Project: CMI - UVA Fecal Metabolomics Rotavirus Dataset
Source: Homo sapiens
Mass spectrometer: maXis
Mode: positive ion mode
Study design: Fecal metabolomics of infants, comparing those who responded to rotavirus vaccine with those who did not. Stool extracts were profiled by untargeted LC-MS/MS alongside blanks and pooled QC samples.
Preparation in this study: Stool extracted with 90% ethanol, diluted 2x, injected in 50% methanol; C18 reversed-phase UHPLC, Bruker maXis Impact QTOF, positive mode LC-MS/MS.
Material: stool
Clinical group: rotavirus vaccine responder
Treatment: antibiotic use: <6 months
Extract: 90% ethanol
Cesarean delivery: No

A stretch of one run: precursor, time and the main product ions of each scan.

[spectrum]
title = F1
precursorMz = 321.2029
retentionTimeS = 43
      M/Z      Int.
  84.0810        45
  86.0957        22
 140.1070        38
 164.1072        15
 237.1593       100
 238.1663        39
 267.1730        29
 285.1815        23
 286.1827        14
 303.1928        56

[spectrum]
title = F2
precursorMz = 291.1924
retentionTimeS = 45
      M/Z      Int.
  86.0962        13
  88.0387         9
 128.1071         6
 132.1023        10
 212.1279        12
 230.1403        39
 237.1606         9
 248.1525         9
 258.1358        33
 276.1455       100

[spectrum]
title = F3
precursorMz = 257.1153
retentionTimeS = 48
      M/Z      Int.
  80.0491        26
 105.0347        33
 108.0448        51
 112.0357        24
 125.0702        67
 146.0263        23
 163.0757        95
 219.0087        32
 240.0911        35
 257.1143       100

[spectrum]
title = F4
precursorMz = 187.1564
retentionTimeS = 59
      M/Z      Int.
  84.9603       100
  90.9933        10
 129.1106         9
 131.9750        11
 143.0040         9
 143.1251        10
 159.9688        14
 170.1399        11
 181.9497        14
 187.1572        55

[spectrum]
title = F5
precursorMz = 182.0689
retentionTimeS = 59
      M/Z      Int.
  97.9692        59
 113.9638        72
 125.0032        23
 130.9661        15
 131.9715        36
 141.9583        87
 150.0551        25
 159.9701       100
 177.9823        28
 182.0691        59

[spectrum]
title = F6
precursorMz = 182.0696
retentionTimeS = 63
      M/Z      Int.
  84.9585        12
  95.9739         8
  97.9688        58
 113.9637        36
 123.0416        17
 131.9742        18
 139.9621        10
 141.9592       100
 159.9715        66
 182.0671        28

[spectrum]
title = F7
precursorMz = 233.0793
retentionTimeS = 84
      M/Z      Int.
  84.9602        27
 118.9415        10
 125.9874        10
 128.9861        12
 132.1052        11
 144.9580        18
 187.1388        11
 208.9796        23
 214.1492        10
 233.0813       100

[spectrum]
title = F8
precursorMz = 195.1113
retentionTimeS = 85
      M/Z      Int.
  84.9617        22
 130.9406        10
 133.0365        15
 149.0993        12
 152.0251        13
 154.0474        10
 164.9865        11
 177.1243        10
 177.9874         9
 195.1129       100

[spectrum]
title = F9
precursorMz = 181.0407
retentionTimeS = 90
      M/Z      Int.
  97.9688        44
 107.9500        10
 113.9655        32
 121.0735        13
 131.9736        12
 140.0367        10
 141.9598        44
 159.9691       100
 177.9794        14
 181.0435        11

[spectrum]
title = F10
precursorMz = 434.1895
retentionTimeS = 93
      M/Z      Int.
 127.0865        18
 155.1259         7
 159.0589        10
 177.0673         6
 201.0700         8
 230.1343         6
 266.0996         8
 268.1113         6
 323.1569         7
 434.1895       100

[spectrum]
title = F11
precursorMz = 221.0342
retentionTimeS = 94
      M/Z      Int.
  84.9600        95
 102.9721        21
 130.0667        25
 132.0440        21
 158.0593        17
 175.0888        40
 176.0842        18
 192.0062        12
 211.0466        24
 221.0339       100

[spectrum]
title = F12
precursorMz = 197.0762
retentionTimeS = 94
      M/Z      Int.
  97.0244        15
 106.0283        46
 115.0342       100
 147.0478        10
 156.0562        17
 157.0142        10
 175.0281        11
 181.1334        12
 193.0363        18
 197.0795         9

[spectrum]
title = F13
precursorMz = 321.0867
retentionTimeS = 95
      M/Z      Int.
  84.9603        62
 129.0218        49
 193.0361        26
 211.0463        15
 221.0358       100
 239.0458        60
 247.0921        25
 265.1018        43
 293.0944        39
 311.1016        38

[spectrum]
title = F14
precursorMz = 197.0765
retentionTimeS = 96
      M/Z      Int.
  83.0504        10
  97.0232         7
 106.0274        39
 115.0342       100
 119.0704         9
 124.0371        12
 129.0217        20
 156.0550        29
 175.0302        11
 193.0409        19

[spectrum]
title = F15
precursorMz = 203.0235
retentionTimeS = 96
      M/Z      Int.
  84.9604       100
  97.9659        23
 100.0745        13
 112.9569        20
 118.9407        44
 131.9798        14
 136.9510        18
 141.9600        18
 147.0342        24
 163.0182        26

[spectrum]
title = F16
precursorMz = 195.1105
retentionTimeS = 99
      M/Z      Int.
  89.0611         9
  99.0470         9
 106.0111        13
 106.0276        23
 115.0347        65
 122.0136        13
 156.0539        29
 169.1032         9
 177.0419        10
 195.1114       100

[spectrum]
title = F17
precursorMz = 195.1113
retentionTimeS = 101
      M/Z      Int.
  84.9600        10
  97.0226         4
 106.0303        10
 115.0340        16
 120.0462         5
 122.0130         4
 122.0732         4
 168.1071         5
 184.1276         4
 195.1132       100

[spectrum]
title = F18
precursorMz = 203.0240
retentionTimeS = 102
      M/Z      Int.
  84.9597       100
  97.0638        15
  97.9705        24
 102.9716        46
 118.9431        15
 125.0693        14
 131.9732        28
 136.9553        38
 141.9580        22
 159.9706        18

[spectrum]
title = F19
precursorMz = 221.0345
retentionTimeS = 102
      M/Z      Int.
  84.9597       100
 102.9733        16
 129.0267        22
 130.0639        15
 136.9521        18
 175.0358        16
 191.9990        23
 203.0186        16
 211.0485        28
 221.0383        61

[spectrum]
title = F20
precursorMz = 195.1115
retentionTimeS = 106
      M/Z      Int.
  95.0506         5
  98.0589         5
 120.0796         4
 134.0968         6
 135.0446         5
 136.0299         6
 150.1276         4
 166.9902         6
 167.0757         5
 195.1128       100

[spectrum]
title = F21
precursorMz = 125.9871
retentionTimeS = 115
      M/Z      Int.
  82.0609         8
  84.0791         7
  84.9598       100
  85.0278        21
  93.0561         8
 102.9716         9
 108.9893        11
 109.0273         8
 121.0168         6
 121.0454         6

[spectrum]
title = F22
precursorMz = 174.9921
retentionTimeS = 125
      M/Z      Int.
  77.0037        21
  84.9590       100
  87.0431        19
  98.9772        23
 105.0356        22
 119.0004        17
 128.9848        32
 141.0898        22
 157.0764        28
 166.9887        18

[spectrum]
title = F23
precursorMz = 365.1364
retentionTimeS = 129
      M/Z      Int.
 182.1360        18
 190.0583        16
 197.0716        15
 203.1390        14
 226.0168        13
 231.0963        18
 233.0785        17
 277.0108        14
 338.0516        16
 365.1399       100

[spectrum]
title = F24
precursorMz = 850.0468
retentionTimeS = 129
      M/Z      Int.
  80.9432         6
 205.0712         6
 245.9408         7
 355.9476         8
 675.9789        14
 676.9786         8
 807.9336        10
 807.9952       100
 809.0117        12
 850.0483        20

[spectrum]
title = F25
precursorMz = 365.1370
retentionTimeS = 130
      M/Z      Int.
 120.9581         8
 146.9040         9
 148.9764         7
 164.9885        11
 175.0865         9
 235.1576         7
 245.9836         8
 254.9320         7
 311.2002         8
 365.1366       100

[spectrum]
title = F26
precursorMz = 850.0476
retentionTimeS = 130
      M/Z      Int.
 212.9183         8
 245.9368        11
 319.9337        16
 563.9785         9
 583.9819         9
 675.9663         8
 676.9738        10
 808.0022       100
 809.0076        18
 850.0363        12

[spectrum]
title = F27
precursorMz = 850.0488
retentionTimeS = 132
      M/Z      Int.
 235.9756        11
 243.9382        10
 245.9359        15
 264.9311        10
 340.9376         9
 432.9333         9
 675.9860        13
 807.9977       100
 809.0053        24
 850.0463        17

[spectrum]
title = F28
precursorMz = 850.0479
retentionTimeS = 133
      M/Z      Int.
 175.9883        11
 185.9519        19
 228.9144        13
 232.9212         8
 246.9247        21
 319.9363         8
 675.9957        14
 808.0049       100
 809.0009        10
 850.0466        14

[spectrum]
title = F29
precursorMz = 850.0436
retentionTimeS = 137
      M/Z      Int.
 228.9127        10
 245.9364        17
 248.9150        10
 523.9549         8
 563.9688         9
 675.9780        16
 808.0010       100
 808.9284        11
 809.0044        16
 850.0500        14

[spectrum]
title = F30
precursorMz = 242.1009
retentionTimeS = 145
      M/Z      Int.
 116.0700         8
 132.1039        10
 141.9631        11
 153.0553         9
 183.1456         8
 199.1409         8
 223.7588         9
 226.1375         8
 232.1589         8
 242.0992       100

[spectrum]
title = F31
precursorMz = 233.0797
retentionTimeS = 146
      M/Z      Int.
  84.9619        17
  86.0955        17
  98.9905        12
 113.0228        12
 134.9707        12
 150.0637        12
 191.9712        13
 199.1076        13
 213.1250        13
 233.0784       100

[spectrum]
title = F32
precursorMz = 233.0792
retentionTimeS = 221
      M/Z      Int.
  90.9542         8
 105.0708         8
 107.0866        15
 132.9746         8
 156.0385         9
 171.0329        13
 171.1168         8
 179.9739         8
 201.0456        11
 233.0828       100

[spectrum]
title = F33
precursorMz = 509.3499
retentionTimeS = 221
      M/Z      Int.
 120.0822         8
 122.0603        10
 180.1031       100
 181.1051         9
 204.1757        36
 221.2022        41
 301.1565        93
 302.1604        13
 303.1695        12
 454.3330        20

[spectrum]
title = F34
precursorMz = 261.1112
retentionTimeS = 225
      M/Z      Int.
  85.0302         7
  86.9856         6
 117.0549         5
 156.0904         6
 167.0735         5
 180.1022         5
 230.1429         5
 238.2202        10
 251.1113         5
 261.1111       100

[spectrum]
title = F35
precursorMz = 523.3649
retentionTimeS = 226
      M/Z      Int.
 120.0806        11
 122.0601        16
 138.0909         7
 180.1028       100
 181.1072         9
 218.1913        12
 235.2183        43
 301.1566        83
 302.1613        12
 303.1737        13

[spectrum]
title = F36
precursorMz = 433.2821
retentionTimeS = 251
      M/Z      Int.
  95.0869         4
 119.0360         4
 137.0465       100
 138.0473        10
 145.1026         5
 413.3063        30
 414.3117         6
 415.2726        81
 416.2742        18
 433.2840        32

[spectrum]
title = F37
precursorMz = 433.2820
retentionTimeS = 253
      M/Z      Int.
  83.0873         3
 119.0361         4
 125.0961         3
 137.0458       100
 138.0503         4
 143.0871         3
 413.3062        11
 415.2707        37
 416.2771        12
 433.2791        27

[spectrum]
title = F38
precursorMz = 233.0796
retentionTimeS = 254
      M/Z      Int.
  83.0819         9
  98.0032        16
 149.0429        12
 162.0706        14
 173.0937        10
 177.1681        12
 180.0647        14
 195.0690         9
 202.1333        10
 233.0768       100

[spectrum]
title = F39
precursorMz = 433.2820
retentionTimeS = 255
      M/Z      Int.
  81.0683         2
 125.0926         3
 137.0461       100
 279.2346         6
 355.2667         3
 413.3109         2
 415.2734        31
 416.2755         9
 431.2657         3
 433.2828        42

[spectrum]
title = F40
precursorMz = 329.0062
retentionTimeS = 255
      M/Z      Int.
  80.9742         6
  91.0539         4
  98.9843       100
 105.0338        16
 107.0843         5
 149.0588        22
 174.9944        21
 176.9933         6
 275.2000         6
 327.2292         4

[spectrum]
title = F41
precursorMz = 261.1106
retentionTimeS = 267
      M/Z      Int.
  79.0572        18
 110.0628        14
 145.0949        24
 146.0445        20
 186.0087        14
 220.0450        15
 227.1124        14
 251.1468        14
 252.1410        14
 261.1118       100

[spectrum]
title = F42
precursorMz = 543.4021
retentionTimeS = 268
      M/Z      Int.
 200.1278         8
 245.1505         7
 280.2627         7
 298.2747       100
 299.2793        12
 322.2776        14
 407.3667         6
 412.3061         8
 453.3698        30
 543.4067        34

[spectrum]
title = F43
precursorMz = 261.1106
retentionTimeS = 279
      M/Z      Int.
  83.0507       100
  83.0798        43
 113.1309        40
 148.9979        49
 157.1224        43
 190.1192        37
 209.1898        51
 240.1127        45
 243.1961        40
 252.1574        58

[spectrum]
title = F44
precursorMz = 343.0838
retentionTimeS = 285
      M/Z      Int.
  77.0377         8
 105.0336       100
 106.0374         8
 149.0606        68
 150.0645         5
 163.0769         4
 265.0127         8
 267.0145         6
 283.0269        26
 285.0292        13

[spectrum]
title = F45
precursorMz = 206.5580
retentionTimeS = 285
      M/Z      Int.
  77.0381         9
 105.0338       100
 116.9989         8
 118.0632         4
 150.9869         4
 160.9907         9
 178.9987        14
 191.1252         5
 197.0137        15
 198.0147         4

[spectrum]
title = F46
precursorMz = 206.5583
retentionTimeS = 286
      M/Z      Int.
 105.0341       100
 106.0372        13
 147.9800        13
 160.9920        17
 178.9946        11
 187.1215        10
 195.0519         9
 197.0135        17
 200.9851         8
 204.0613         8

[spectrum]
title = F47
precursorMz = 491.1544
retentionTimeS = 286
      M/Z      Int.
 105.0338        14
 149.0602        12
 160.9908         7
 179.0012         5
 197.0134         5
 215.0263         5
 334.0975       100
 335.1010        10

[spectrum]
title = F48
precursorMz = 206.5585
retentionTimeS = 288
      M/Z      Int.
  75.0430        23
  95.0485        14
 105.0351       100
 150.1266        17
 164.9605        13
 179.0017        14
 183.0724        14
 194.9734        13
 196.1248        16
 204.0603        19

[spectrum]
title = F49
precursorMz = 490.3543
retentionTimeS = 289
      M/Z      Int.
  79.0523        10
  81.0696         8
  93.0709        10
 105.0353         7
 119.0891        13
 159.1164         9
 334.1064        12
 407.0573         8
 487.2971         7
 490.3532       100

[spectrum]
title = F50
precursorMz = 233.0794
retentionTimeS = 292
      M/Z      Int.
  86.0956         9
 119.0187         9
 149.0637        11
 155.0028        11
 159.1165         9
 161.0617        12
 171.0363        12
 223.1023        12
 231.1382         8
 233.0779       100

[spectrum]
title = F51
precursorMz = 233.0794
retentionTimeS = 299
      M/Z      Int.
  84.9600        11
 101.0233        16
 131.0033        10
 144.9978         9
 146.9975         8
 151.1496        10
 161.0578        12
 179.1149         8
 223.0825        12
 233.0821       100

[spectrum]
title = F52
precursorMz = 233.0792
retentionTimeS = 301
      M/Z      Int.
 105.0343        10
 127.0289        10
 129.0038        10
 162.9869        11
 172.0636        11
 179.1532         8
 210.1276        12
 215.1174         9
 221.0342         9
 233.0831       100

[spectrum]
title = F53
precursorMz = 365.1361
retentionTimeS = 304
      M/Z      Int.
  83.0826         7
  99.0775         8
 105.0748         7
 111.9670         7
 186.9823         7
 189.0061        11
 192.0963         8
 325.1622         8
 356.6767         7
 365.1399       100

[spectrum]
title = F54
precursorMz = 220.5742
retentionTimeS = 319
      M/Z      Int.
  77.0391        29
  81.0325        14
  93.0667        10
 105.0332       100
 142.9628        10
 147.9866        16
 177.1134        11
 179.1040        12
 212.9883        11
 215.0253        48

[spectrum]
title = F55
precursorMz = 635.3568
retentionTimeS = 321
      M/Z      Int.
  97.1022         4
 142.0860        10
 154.0896        10
 293.2047         5
 337.1071         8
 365.1377       100
 366.1451        30
 436.3432         6
 454.3596        24
 635.3598         5

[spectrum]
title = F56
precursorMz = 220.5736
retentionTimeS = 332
      M/Z      Int.
  77.0364        13
 105.0338       100
 106.0364        13
 152.9820        10
 160.9900        17
 163.0736        21
 179.0039        19
 197.0116        16
 209.0685        14
 215.0228        35

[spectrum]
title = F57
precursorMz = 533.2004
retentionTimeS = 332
      M/Z      Int.
  89.0587        10
 105.0344        41
 133.0883        11
 163.0764        25
 197.0122         7
 215.0240         9
 301.1119        27
 362.1284       100
 363.1341        10
 503.1381        10

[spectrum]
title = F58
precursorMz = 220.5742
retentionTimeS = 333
      M/Z      Int.
  77.0378        49
 105.0353       100
 117.0053        25
 138.0632        20
 157.9651        19
 166.9995        23
 197.0133        40
 200.0647        18
 215.0223        41
 218.0712        22

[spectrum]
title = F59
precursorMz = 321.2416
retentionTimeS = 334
      M/Z      Int.
  82.0732        11
  91.0504         8
 111.0799         9
 121.0680        12
 179.0022         9
 183.0758         7
 195.1020         7
 263.2442        11
 275.2374        10
 321.2419       100

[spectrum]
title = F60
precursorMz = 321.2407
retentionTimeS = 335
      M/Z      Int.
  99.0801        11
 138.0940        11
 139.1465        12
 147.1215         9
 167.1519         9
 185.1525         8
 221.2284        10
 277.1340         9
 303.2426         8
 321.2413       100
